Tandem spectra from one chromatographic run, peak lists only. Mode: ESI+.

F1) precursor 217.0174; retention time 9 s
BEGIN PEAKS
55.057[1]
83.049[3]
98.976[32]
111.042[5]
115.959[4]
133.974[5]
139.025[1]
155.073[23]
157.015[3]
157.027[2]
158.012[10]
158.995[1]
173.082[15]
175.981[6]
175.993[3]
199.142[2]
217.017[100]
END PEAKS

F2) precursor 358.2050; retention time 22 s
BEGIN PEAKS
87.039[4]
89.056[8]
103.033[12]
131.063[5]
133.079[12]
175.087[5]
177.100[4]
191.081[5]
207.111[4]
235.104[7]
256.948[7]
295.156[5]
305.098[5]
323.109[4]
323.151[10]
341.073[83]
341.160[100]
END PEAKS

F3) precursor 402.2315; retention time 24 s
BEGIN PEAKS
103.043[16]
133.085[41]
147.077[22]
175.097[43]
177.117[20]
186.992[25]
195.122[19]
219.123[13]
238.188[24]
241.005[14]
269.006[13]
269.099[19]
269.933[15]
271.096[19]
279.142[15]
283.258[27]
290.068[19]
302.141[16]
307.171[63]
320.130[53]
320.179[12]
320.212[12]
320.251[16]
323.160[16]
339.197[15]
339.990[13]
340.976[17]
349.126[38]
349.186[38]
384.319[18]
385.149[83]
385.205[90]
385.226[52]
385.261[29]
385.321[18]
402.231[100]
END PEAKS

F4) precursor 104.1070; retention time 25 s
BEGIN PEAKS
58.068[21]
59.077[2]
60.084[26]
104.109[100]
END PEAKS

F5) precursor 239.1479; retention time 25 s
BEGIN PEAKS
89.060[46]
104.991[20]
105.033[54]
116.966[95]
157.080[41]
163.078[100]
180.975[40]
197.045[27]
222.109[29]
END PEAKS

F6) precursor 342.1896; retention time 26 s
BEGIN PEAKS
57.070[3]
123.085[6]
133.093[9]
147.044[11]
149.098[6]
165.093[47]
180.981[8]
183.101[10]
221.157[5]
225.107[6]
229.102[19]
239.087[6]
251.121[4]
260.068[11]
260.132[16]
281.176[53]
281.945[6]
301.078[71]
301.141[17]
301.155[8]
307.158[15]
325.115[5]
325.152[9]
325.162[9]
325.217[36]
342.190[100]
END PEAKS

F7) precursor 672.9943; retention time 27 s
BEGIN PEAKS
262.985[34]
344.983[100]
426.990[26]
490.913[5]
508.990[90]
673.001[80]
END PEAKS

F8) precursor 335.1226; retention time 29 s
BEGIN PEAKS
59.063[24]
119.089[35]
128.957[100]
149.024[39]
203.071[45]
235.113[32]
282.207[53]
289.140[72]
END PEAKS

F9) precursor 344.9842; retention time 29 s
BEGIN PEAKS
104.994[32]
181.013[16]
195.038[5]
262.919[6]
262.980[96]
285.069[5]
327.078[6]
328.081[44]
328.220[7]
344.981[100]
END PEAKS

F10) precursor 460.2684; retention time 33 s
BEGIN PEAKS
74.098[15]
105.072[3]
119.085[24]
121.065[2]
129.054[2]
135.081[9]
281.145[2]
363.312[2]
387.175[4]
415.213[32]
460.266[100]
END PEAKS

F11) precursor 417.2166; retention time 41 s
BEGIN PEAKS
116.059[6]
119.086[56]
120.090[30]
121.093[8]
135.086[2]
136.082[4]
234.887[3]
356.935[3]
357.190[4]
382.186[5]
399.207[5]
417.221[100]
END PEAKS

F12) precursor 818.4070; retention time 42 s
BEGIN PEAKS
119.085[10]
281.142[8]
387.180[23]
404.205[12]
415.211[100]
432.239[43]
818.399[16]
END PEAKS

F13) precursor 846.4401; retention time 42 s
BEGIN PEAKS
119.086[10]
281.137[6]
415.211[100]
432.237[50]
846.440[23]
END PEAKS

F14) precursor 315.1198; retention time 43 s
BEGIN PEAKS
98.973[6]
105.035[15]
149.060[100]
194.965[16]
242.068[4]
254.956[5]
298.266[8]
END PEAKS

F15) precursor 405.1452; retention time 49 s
BEGIN PEAKS
59.062[4]
93.072[6]
105.071[59]
106.073[19]
121.066[15]
122.068[9]
149.024[6]
238.914[12]
256.926[10]
268.125[7]
300.920[6]
332.129[13]
344.974[6]
370.171[4]
388.185[100]
END PEAKS

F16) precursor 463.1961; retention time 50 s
BEGIN PEAKS
59.063[54]
119.089[3]
195.043[7]
298.951[5]
338.886[4]
340.882[2]
342.023[3]
357.008[2]
402.826[7]
418.212[4]
430.091[7]
446.222[3]
463.194[100]
END PEAKS

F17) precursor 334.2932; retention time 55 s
BEGIN PEAKS
132.099[3]
148.892[3]
191.001[3]
192.998[6]
207.034[10]
208.031[7]
209.029[39]
211.008[4]
223.063[19]
224.065[9]
225.061[61]
226.040[5]
227.040[16]
232.984[6]
242.248[16]
250.989[6]
267.020[7]
283.052[29]
286.275[8]
293.005[5]
298.254[3]
299.077[10]
299.184[3]
301.065[6]
317.093[5]
334.296[100]
END PEAKS

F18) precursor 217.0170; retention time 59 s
BEGIN PEAKS
54.989[3]
55.058[1]
71.051[1]
83.052[4]
97.992[3]
98.979[12]
111.049[1]
115.961[5]
116.944[4]
129.063[2]
129.073[3]
140.005[1]
155.064[3]
155.070[7]
155.075[2]
157.019[5]
158.006[4]
158.014[9]
173.084[14]
175.986[12]
199.100[2]
202.142[2]
217.018[100]
END PEAKS

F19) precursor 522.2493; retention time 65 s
BEGIN PEAKS
105.070[21]
119.049[6]
129.054[5]
265.104[14]
385.163[16]
399.174[5]
505.219[100]
522.249[42]
END PEAKS

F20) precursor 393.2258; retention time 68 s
BEGIN PEAKS
57.069[7]
116.972[5]
149.025[100]
150.024[9]
167.035[6]
195.040[7]
212.922[7]
274.941[5]
332.961[13]
342.015[13]
376.197[6]
376.224[6]
376.257[52]
END PEAKS

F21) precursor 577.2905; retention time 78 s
BEGIN PEAKS
59.062[10]
116.967[1]
133.082[1]
177.110[1]
195.037[10]
277.211[1]
298.945[1]
350.878[4]
374.943[4]
391.016[2]
392.838[1]
392.957[1]
393.748[1]
410.887[2]
418.879[3]
426.902[1]
436.165[1]
455.048[1]
456.942[5]
456.964[1]
472.336[1]
480.399[4]
480.423[3]
514.895[2]
516.942[1]
516.960[3]
517.000[1]
517.295[2]
534.899[1]
560.393[4]
577.292[100]
END PEAKS

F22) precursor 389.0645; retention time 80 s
BEGIN PEAKS
116.967[26]
149.046[7]
195.035[100]
207.034[24]
223.063[36]
225.042[10]
281.050[24]
297.077[16]
355.071[4]
371.054[14]
371.100[4]
389.066[7]
END PEAKS

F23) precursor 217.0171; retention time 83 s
BEGIN PEAKS
55.061[2]
56.969[1]
71.952[2]
74.934[1]
83.048[1]
91.058[1]
97.991[1]
98.976[20]
101.060[2]
111.045[8]
115.966[2]
118.088[1]
128.061[1]
129.058[5]
130.901[3]
133.974[4]
134.991[1]
143.971[1]
154.972[1]
155.071[12]
157.019[5]
157.975[3]
158.014[9]
173.083[8]
175.018[1]
175.985[10]
176.030[2]
199.090[1]
217.018[100]
END PEAKS

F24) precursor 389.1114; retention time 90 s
BEGIN PEAKS
116.968[26]
134.980[4]
149.044[8]
195.036[100]
207.031[24]
223.064[31]
225.044[8]
265.020[5]
281.052[25]
297.081[9]
299.059[6]
355.077[4]
371.056[16]
END PEAKS

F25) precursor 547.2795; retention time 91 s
BEGIN PEAKS
59.063[17]
89.063[2]
133.088[1]
177.109[1]
178.111[1]
248.212[1]
251.001[1]
292.231[2]
383.142[1]
388.802[1]
404.233[3]
426.999[1]
427.030[2]
442.945[1]
445.037[2]
487.030[2]
530.378[18]
547.279[100]
END PEAKS

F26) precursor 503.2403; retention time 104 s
BEGIN PEAKS
59.063[1]
71.085[4]
83.050[2]
105.070[26]
119.047[3]
119.085[28]
121.064[3]
195.033[10]
206.903[9]
229.097[5]
247.098[1]
263.137[1]
275.013[1]
293.103[3]
294.912[5]
338.972[3]
362.966[3]
380.887[3]
380.952[5]
382.985[2]
383.149[3]
383.181[7]
397.171[9]
397.179[3]
406.374[2]
440.322[15]
440.955[7]
442.909[6]
486.321[4]
486.351[13]
503.242[100]
END PEAKS

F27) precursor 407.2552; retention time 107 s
BEGIN PEAKS
149.025[11]
155.010[32]
195.039[5]
207.033[18]
208.041[11]
214.958[7]
223.062[11]
224.061[26]
225.047[7]
226.045[7]
240.892[8]
240.967[6]
242.988[4]
253.251[11]
265.019[5]
266.025[4]
268.002[5]
279.232[10]
281.044[11]
281.063[6]
282.052[54]
286.966[4]
286.982[6]
287.029[4]
297.084[12]
298.081[27]
300.066[7]
304.981[4]
326.231[7]
356.073[16]
362.250[12]
365.201[9]
372.105[6]
390.117[19]
390.291[9]
407.259[100]
END PEAKS

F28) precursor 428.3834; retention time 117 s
BEGIN PEAKS
59.063[49]
121.067[3]
271.154[14]
299.219[3]
307.981[6]
311.294[3]
328.861[2]
368.160[3]
383.333[51]
411.294[22]
411.318[11]
428.384[100]
END PEAKS

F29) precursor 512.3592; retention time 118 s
BEGIN PEAKS
184.073[40]
185.077[17]
186.078[11]
327.197[2]
494.345[3]
512.359[100]
END PEAKS

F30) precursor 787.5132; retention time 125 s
BEGIN PEAKS
473.263[36]
474.268[12]
532.336[100]
533.339[38]
787.515[35]
END PEAKS

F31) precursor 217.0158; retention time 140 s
BEGIN PEAKS
55.063[3]
69.033[2]
83.053[1]
98.977[16]
111.042[6]
111.117[1]
114.919[2]
115.959[2]
133.928[1]
155.070[5]
155.085[1]
157.010[6]
157.975[5]
158.014[7]
173.079[4]
173.089[1]
175.983[11]
200.110[2]
217.016[100]
END PEAKS

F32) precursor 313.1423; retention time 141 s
BEGIN PEAKS
59.064[9]
91.056[100]
118.087[12]
119.093[18]
149.023[96]
205.085[29]
222.119[6]
239.067[10]
240.130[5]
295.197[8]
296.192[16]
END PEAKS

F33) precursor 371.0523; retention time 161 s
BEGIN PEAKS
59.063[48]
116.968[33]
129.054[5]
134.976[8]
147.064[5]
195.035[94]
232.980[23]
251.002[5]
266.998[9]
268.266[36]
268.949[5]
292.874[11]
293.002[7]
293.013[7]
310.997[27]
329.015[12]
353.045[21]
371.055[100]
END PEAKS

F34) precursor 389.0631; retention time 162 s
BEGIN PEAKS
116.968[25]
195.036[100]
371.054[22]
389.065[7]
END PEAKS

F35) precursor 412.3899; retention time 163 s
BEGIN PEAKS
59.063[63]
100.112[4]
149.029[4]
175.136[3]
203.129[4]
232.984[12]
250.993[5]
293.007[9]
311.018[7]
352.054[5]
352.312[3]
377.239[7]
395.265[24]
395.387[4]
412.391[100]
END PEAKS

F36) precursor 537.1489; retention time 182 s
BEGIN PEAKS
73.046[4]
73.051[4]
195.039[7]
207.027[6]
223.062[22]
225.043[4]
266.998[30]
268.977[6]
281.054[20]
282.049[4]
297.090[8]
299.058[9]
354.895[4]
355.068[96]
371.101[100]
372.951[4]
414.861[10]
417.154[6]
476.956[6]
477.173[8]
520.131[5]
537.153[4]
END PEAKS

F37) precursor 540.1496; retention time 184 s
BEGIN PEAKS
223.071[15]
281.040[8]
281.053[22]
358.064[12]
400.983[89]
415.042[7]
505.085[100]
508.993[15]
523.093[38]
523.117[58]
END PEAKS

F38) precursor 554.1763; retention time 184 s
BEGIN PEAKS
207.032[7]
223.063[30]
266.999[16]
281.051[23]
285.009[4]
297.082[6]
355.070[81]
371.101[100]
519.138[5]
537.147[9]
554.174[20]
END PEAKS

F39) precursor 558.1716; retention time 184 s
BEGIN PEAKS
207.033[5]
208.037[5]
209.033[6]
223.063[18]
224.067[9]
225.061[34]
226.063[6]
227.040[6]
227.063[8]
266.997[7]
267.996[5]
268.997[15]
269.996[7]
270.992[13]
281.053[6]
282.047[5]
283.050[20]
284.046[6]
285.048[12]
287.009[7]
299.080[11]
301.065[7]
355.071[11]
356.067[8]
357.067[61]
358.068[31]
359.066[59]
371.098[9]
372.099[12]
373.098[77]
374.098[40]
375.098[100]
433.075[5]
523.146[12]
541.136[22]
558.170[54]
END PEAKS

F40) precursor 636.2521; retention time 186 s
BEGIN PEAKS
83.089[2]
100.113[30]
384.960[15]
446.961[11]
463.006[14]
464.960[8]
481.006[5]
525.012[20]
525.036[13]
541.030[4]
541.048[11]
541.071[7]
543.026[3]
556.432[4]
576.098[13]
576.117[2]
601.086[3]
601.137[5]
619.112[7]
636.250[100]
END PEAKS

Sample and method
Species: Homo sapiens
Study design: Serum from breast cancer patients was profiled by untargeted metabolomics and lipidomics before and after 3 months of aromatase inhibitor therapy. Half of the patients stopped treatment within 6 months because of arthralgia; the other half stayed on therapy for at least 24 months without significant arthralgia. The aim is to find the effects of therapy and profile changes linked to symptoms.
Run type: standard
Material: lipid standards
Method: positive mode
Project: Metabolomics Workbench ST000695 - GNPS - Pilot metabolomics study of aromatase inhibitor associated arthralgias
